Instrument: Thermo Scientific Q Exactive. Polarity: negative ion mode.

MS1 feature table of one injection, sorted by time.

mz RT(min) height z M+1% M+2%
106.041 12.63 3.5e5 - - -
118.092 12.64 5.0e5 - - -
118.010 12.64 4.8e5 - - -
133.063 12.64 3.7e5 - - -
118.093 12.65 4.0e5 - - -
133.064 12.65 3.0e5 - - -
118.014 12.66 4.3e5 - - -
132.868 12.67 8.5e5 - - -
221.053 12.67 7.4e5 - - -
135.895 12.67 7.1e5 - - -
132.900 12.67 3.2e5 - - -
136.863 12.67 2.5e5 - - -
176.010 12.67 2.3e5 - - -
96.970 12.67 1.6e6 - - -
98.967 12.67 6.3e5 - - -
114.936 12.69 1.4e6 - - -
158.043 12.69 3.7e5 - - -
202.033 12.69 2.3e5 - - -
88.040 12.72 4.8e5 - - -
259.091 12.72 2.4e5 - - -
118.092 12.72 6.0e5 - - -
231.024 12.72 3.0e5 - - -
353.050 12.72 2.5e5 - - -
304.135 12.72 2.4e5 - - -
200.054 12.73 1.2e6 - - -
126.905 12.73 4.2e5 - - -
91.050 12.73 2.5e5 - - -
74.025 12.74 1.1e6 - - -
132.965 12.74 4.8e5 - - -
179.038 12.75 7.9e5 - - -
72.009 12.75 6.0e5 - - -
294.013 12.75 4.8e5 - - -
228.049 12.75 4.2e5 1 10 -
132.030 12.75 2.5e5 - - -
168.028 12.75 8.0e5 - - -
133.065 12.75 3.9e5 - - -
149.056 12.76 1.1e6 - - -
175.036 12.76 4.4e5 - - -
193.065 12.77 2.6e5 - - -
404.057 12.78 4.9e5 - - -
272.089 12.78 3.9e5 - - -
233.992 12.79 2.9e5 - - -
808.119 12.79 2.4e5 1 24 -
635.143 12.79 2.3e5 1 32 -
361.997 12.79 2.3e5 - - -
117.010 12.79 2.5e5 - - -
100.040 12.80 2.2e5 - - -
403.556 12.80 1.6e6 1 10 -
74.025 12.80 1.2e6 1 3 -
132.967 12.80 4.3e5 - - -
120.055 12.81 2.8e5 - - -
118.014 12.81 5.5e5 - - -
613.161 12.82 3.7e5 - - -
118.010 12.84 5.4e5 - - -
305.905 12.84 3.6e5 1 11 -
132.965 12.84 5.1e5 1 8 11
144.067 12.85 4.6e5 - - -
118.093 12.85 2.8e5 - - -
133.065 12.85 2.5e5 - - -
173.057 12.85 3.2e5 - - -
191.056 12.86 2.5e5 - - -
140.963 12.86 2.2e5 - - -
71.014 12.87 2.7e5 - - -
312.937 12.90 3.3e5 - - -
440.133 12.90 1.6e6 1 22 4
304.061 12.90 7.1e5 - - -
217.072 12.92 3.9e5 - - -
367.057 12.92 2.8e5 - - -
328.080 12.92 2.4e5 - - -
382.551 12.92 1.1e6 - - -
118.014 12.92 5.8e5 - - -
299.025 12.92 3.5e5 - - -
279.035 12.92 2.7e5 - - -
137.028 12.92 2.4e5 - - -
87.009 12.93 8.3e5 - - -
225.004 12.93 7.9e5 - - -
203.056 12.93 6.7e5 1 10 -
563.124 12.93 3.1e5 1 24 -
245.067 12.93 2.2e5 - - -
133.064 12.94 4.8e5 - - -
239.998 12.94 4.6e5 - - -
370.127 12.94 3.8e5 - - -
219.051 12.94 3.5e5 - - -
163.025 12.94 2.4e5 - - -
305.045 12.94 5.1e5 - - -
235.992 12.94 4.2e5 - - -
141.070 12.94 2.2e5 - - -
126.905 12.95 4.5e5 - - -
263.068 12.95 2.9e5 - - -
96.929 12.96 1.2e6 - - -
260.058 12.96 1.1e6 1 19 12
179.038 12.96 7.4e5 - - -
314.966 12.96 2.9e5 - - -
259.062 12.96 2.6e5 - - -
337.035 12.96 2.4e5 - - -
402.029 12.96 1.1e6 1 11 8
344.006 12.96 3.0e5 - - -
383.052 12.96 2.9e5 2 30 -
238.000 12.96 2.4e5 - - -
327.084 12.96 2.3e5 - - -
389.051 12.96 2.3e5 - - -
96.991 12.97 1.3e6 - - -
252.915 12.97 4.2e5 - - -
135.895 12.97 1.5e6 - - -
132.900 12.97 7.6e5 - - -
98.967 12.97 7.2e5 - - -
137.892 12.97 5.0e5 - - -
132.868 12.97 4.4e5 - - -
129.019 12.98 5.9e5 - - -
628.056 12.98 2.2e5 - - -
302.534 12.99 1.4e6 2 19 -
160.062 12.99 9.9e5 - - -
178.963 12.99 8.8e5 - - -
118.942 12.99 9.2e5 - - -
612.095 12.99 3.6e5 - - -
118.093 12.99 2.5e5 - - -
337.059 12.99 2.1e5 - - -
195.927 13.00 4.1e5 - - -
241.994 13.00 3.0e5 - - -
216.909 13.00 1.6e6 - - -
97.959 13.00 1.2e6 - - -
174.937 13.00 1.2e6 - - -
88.988 13.00 8.2e5 - - -
259.839 13.00 7.0e5 - - -
79.957 13.00 2.4e5 - - -
176.917 13.00 2.3e5 - - -
704.042 13.00 2.1e5 - - -
196.885 13.01 8.7e5 - - -
144.078 13.01 8.0e5 - - -
293.019 13.01 6.7e5 - - -
103.040 13.01 4.0e5 - - -
114.936 13.04 1.2e6 - - -
96.990 13.04 1.1e6 - - -
535.037 13.04 4.3e5 - - -
129.019 13.06 1.5e6 1 9 7
176.019 13.06 9.8e5 - - -
87.009 13.06 7.8e5 - - -
111.009 13.06 4.5e5 - - -
265.011 13.06 2.6e5 - - -
145.117 13.06 2.5e5 - - -
353.077 13.06 2.3e5 - - -
236.988 13.09 1.2e6 - - -
194.906 13.09 1.2e6 - - -
127.051 13.09 9.7e5 1 5 -
189.041 13.09 7.0e5 - - -
85.029 13.09 5.3e5 - - -
132.868 13.09 3.4e5 - - -
239.998 13.09 2.7e5 - - -
235.992 13.09 2.6e5 - - -
99.926 13.09 2.3e5 - - -
613.141 13.12 1.5e6 1 23 -
122.025 13.12 1.1e6 1 6 -
227.065 13.12 5.4e5 - - -
115.921 13.12 3.8e5 - - -
132.966 13.12 3.8e5 - - -
157.014 13.12 3.8e5 - - -
156.028 13.12 3.0e5 - - -
299.025 13.12 2.9e5 - - -
145.006 13.12 2.8e5 - - -
568.058 13.15 7.7e5 1 28 -
291.084 13.15 4.7e5 - - -
570.065 13.15 3.7e5 - - -
189.052 13.15 3.1e5 - - -
432.558 13.15 2.9e5 2 52 -
134.037 13.15 2.7e5 - - -
587.030 13.15 2.7e5 1 23 -
329.031 13.18 9.5e5 - - -
354.062 13.18 9.5e5 1 12 -
252.486 13.18 5.2e5 - - -
505.979 13.18 3.5e5 - - -
165.019 13.18 2.6e5 - - -
104.069 13.18 2.3e5 - - -
447.091 13.18 2.2e5 - - -
378.098 13.20 3.5e5 - - -
247.971 13.23 5.4e5 - - -
248.072 13.23 4.8e5 - - -
131.046 13.23 3.3e5 - - -
236.953 13.23 2.8e5 - - -
610.114 13.23 2.4e5 - - -
140.964 13.23 2.3e5 - - -
135.040 13.26 8.0e5 - - -
146.966 13.26 7.7e5 - - -
186.038 13.26 6.9e5 - - -
235.954 13.26 2.8e5 - - -
104.070 13.26 2.7e5 - - -
249.967 13.26 2.3e5 - - -
338.067 13.32 8.4e5 1 13 -
333.060 13.34 1.1e6 1 10 -
323.029 13.34 9.3e5 1 13 -
289.010 13.34 6.5e5 - - -
296.052 13.34 6.2e5 - - -
585.047 13.34 5.5e5 - - -
300.049 13.34 3.9e5 - - -
110.985 13.37 1.1e6 - - -
171.006 13.37 1.0e6 1 10 17
535.084 13.37 8.0e5 2 47 -
205.035 13.37 5.5e5 - - -
169.985 13.37 3.3e5 - - -
214.150 13.37 2.6e5 - - -
174.088 13.40 1.6e6 1 8 -
131.083 13.40 1.1e6 1 6 -
540.053 13.40 7.3e5 1 14 -
141.070 13.40 2.3e5 - - -
75.009 13.43 1.4e6 - - -
318.096 13.43 4.4e5 - - -
292.073 13.43 2.3e5 - - -
275.125 13.49 1.0e6 1 13 -
445.053 13.49 7.5e5 1 14 -
402.995 13.49 3.8e5 - - -
187.109 13.49 2.4e5 - - -
273.002 13.51 1.5e6 1 7 -
667.566 13.51 1.0e6 - - -
335.025 13.51 9.6e5 2 24 -
158.939 13.51 9.2e5 - - -
668.564 13.51 8.9e5 1 52 16
689.047 13.51 8.9e5 1 28 50
633.127 13.51 4.6e5 1 29 -
344.020 13.51 3.3e5 - - -
117.929 13.51 3.2e5 - - -
306.068 13.51 2.9e5 - - -
574.032 13.51 2.4e5 2 37 -
481.001 13.54 1.5e6 1 15 47
742.069 13.54 1.1e6 1 29 6
541.022 13.54 8.2e5 1 17 49
575.031 13.54 2.4e5 2 53 -
336.025 13.54 2.2e5 - - -
265.043 13.57 1.2e6 - - -
174.992 13.57 8.4e5 - - -
201.026 13.57 5.4e5 1 11 16
259.023 13.57 4.8e5 - - -
586.527 13.57 3.7e5 1 48 -
362.051 13.57 2.7e5 - - -
466.107 13.59 6.3e5 1 17 -
132.982 13.59 3.2e5 - - -
527.971 13.59 3.0e5 - - -
293.486 13.59 2.2e5 - - -
239.017 13.65 1.3e6 1 6 9
111.009 13.65 7.9e5 - - -
482.961 13.65 5.4e5 1 14 -
252.491 13.65 2.8e5 2 22 -
765.042 13.65 2.3e5 - - -
197.895 13.68 5.1e5 1 15 -
187.996 13.68 4.8e5 - - -
161.046 13.68 3.1e5 - - -
277.033 13.71 1.0e6 - - -
129.056 13.71 7.6e5 1 15 -
96.933 13.71 7.5e5 - - -
603.966 13.71 6.2e5 1 9 -
254.959 13.71 4.8e5 - - -
296.983 13.71 3.0e5 - - -
178.884 13.71 2.9e5 - - -
184.986 13.71 2.6e5 - - -
194.901 13.71 2.5e5 - - -
194.937 13.73 1.3e6 - - -
97.006 13.73 9.8e5 - - -
78.982 13.73 5.5e5 - - -
126.905 13.73 4.9e5 - - -
97.974 13.73 3.1e5 - - -
314.906 13.76 1.7e6 - - -
74.025 13.76 9.8e5 - - -
198.918 13.76 6.8e5 - - -
488.878 13.76 5.9e5 - - -
244.113 13.76 5.4e5 - - -
510.859 13.76 3.7e5 - - -
80.963 13.76 3.1e5 - - -
610.800 13.76 2.3e5 - - -
586.854 13.76 2.2e5 - - -
195.030 13.76 2.1e5 - - -
158.925 13.79 7.7e5 - - -
549.103 13.79 3.9e5 - - -
198.983 13.79 3.4e5 - - -
334.880 13.79 3.3e5 - - -
125.900 13.79 2.8e5 - - -
412.167 13.79 2.7e5 - - -
450.123 13.79 2.6e5 - - -
413.171 13.82 1.5e6 1 5 4
451.126 13.82 1.4e6 - - -
353.149 13.82 1.3e6 - - -
412.883 13.82 9.3e5 - - -
159.965 13.82 6.4e5 - - -
512.823 13.82 3.5e5 - - -
78.981 13.82 2.7e5 - - -
88.988 13.82 2.6e5 - - -
352.146 13.82 2.1e5 - - -
78.937 13.85 5.6e5 - - -
194.860 13.85 4.6e5 - - -
521.983 13.85 2.2e5 - - -
74.025 13.88 9.3e5 - - -
96.933 13.91 9.6e5 - - -
97.007 13.91 6.6e5 - - -
97.006 14.00 6.0e5 - - -
96.932 14.00 5.2e5 - - -
211.001 14.00 3.5e5 - - -
237.989 14.05 6.1e5 - - -
423.030 14.05 3.4e5 - - -
346.987 14.08 3.1e5 - - -
96.932 14.14 3.5e5 - - -
132.868 14.22 1.4e6 - - -
98.967 14.22 1.3e6 - - -
97.000 14.22 1.2e6 - - -
134.865 14.22 9.4e5 - - -
134.943 14.22 7.7e5 - - -
135.895 14.22 6.5e5 - - -
154.928 14.22 5.0e5 - - -
116.973 14.22 2.9e5 - - -
97.007 14.25 3.6e5 - - -
96.999 14.28 9.3e5 - - -
378.013 14.39 5.3e5 - - -
362.039 14.42 2.1e5 - - -
125.900 14.44 2.3e5 - - -
244.059 14.48 6.8e5 1 8 -
122.985 14.48 3.7e5 - - -
218.035 14.48 3.1e5 - - -
182.059 14.50 3.9e5 - - -
425.146 14.50 2.8e5 - - -
324.083 14.50 2.4e5 - - -
97.005 14.53 2.3e5 - - -
96.939 14.59 1.0e6 - - -
337.002 14.59 3.9e5 1 12 39
96.933 14.59 2.8e5 - - -
241.959 14.59 2.3e5 - - -
106.041 14.70 3.4e5 - - -
96.933 14.73 2.3e5 - - -
96.940 14.78 7.0e5 - - -
97.001 14.78 6.1e5 - - -
96.940 14.95 3.8e5 - - -
125.900 15.04 2.2e5 - - -
96.939 15.05 6.0e5 - - -
227.087 15.08 2.6e5 - - -
96.940 15.08 5.1e5 - - -
97.000 15.12 6.0e5 - - -
74.025 15.16 5.7e5 - - -
96.939 15.17 6.0e5 - - -
96.940 15.21 5.0e5 - - -
97.000 15.21 5.6e5 - - -
74.025 15.22 5.1e5 - - -
97.000 15.24 5.6e5 - - -
112.986 15.25 7.3e5 1 4 -
76.970 15.25 3.1e5 - - -
96.939 15.26 5.6e5 - - -
96.938 15.30 3.8e5 - - -
74.025 15.33 4.4e5 - - -
97.000 15.36 5.4e5 - - -
96.939 15.37 5.4e5 - - -
106.041 15.37 3.6e5 - - -
96.940 15.38 4.1e5 - - -
97.000 15.39 5.5e5 - - -
74.025 15.40 4.5e5 1 5 -
132.868 15.41 4.5e5 - - -
97.000 15.42 5.5e5 - - -
134.865 15.42 2.6e5 - - -
235.954 15.43 2.4e5 - - -
74.025 15.44 4.7e5 - - -
74.025 15.46 4.7e5 - - -
97.000 15.50 5.4e5 - - -
96.938 15.50 5.0e5 - - -
97.000 15.53 5.7e5 - - -
125.900 15.58 2.8e5 - - -
74.025 15.59 4.9e5 1 4 -
194.906 15.59 1.0e6 - - -
97.001 15.59 6.0e5 - - -
96.940 15.60 5.0e5 - - -
97.000 15.63 6.6e5 - - -
74.025 15.64 4.6e5 - - -
97.007 15.67 2.2e5 - - -
74.025 15.68 4.6e5 - - -
96.940 15.69 6.1e5 - - -
125.900 15.69 2.7e5 - - -
96.939 15.70 7.8e5 - - -
96.933 15.70 2.5e5 - - -
96.933 15.73 2.6e5 - - -
97.000 15.74 7.8e5 - - -
97.006 15.75 2.7e5 - - -
97.000 15.77 8.5e5 - - -
96.938 15.77 2.8e5 - - -
96.934 15.77 2.4e5 - - -
96.940 15.80 7.4e5 - - -
96.961 15.81 1.2e6 - - -
97.006 15.81 2.9e5 - - -
194.937 15.82 3.0e5 - - -
125.900 15.82 2.4e5 - - -
96.934 15.83 2.9e5 - - -
96.933 15.85 2.9e5 - - -
197.895 15.86 2.6e5 - - -
125.900 15.87 2.3e5 - - -
97.001 15.87 8.1e5 - - -
96.940 15.87 7.9e5 - - -
97.006 15.87 3.0e5 - - -
96.933 15.88 2.9e5 - - -
96.933 15.90 3.1e5 - - -
122.033 15.90 2.2e5 - - -
96.999 15.93 3.3e5 - - -
97.001 15.93 6.8e5 - - -
96.933 15.94 3.1e5 - - -
98.974 15.95 5.6e5 - - -
74.025 15.95 4.5e5 - - -
96.939 15.96 9.6e5 - - -
96.934 15.96 2.9e5 - - -
97.006 15.97 3.2e5 - - -
97.000 16.00 9.6e5 - - -
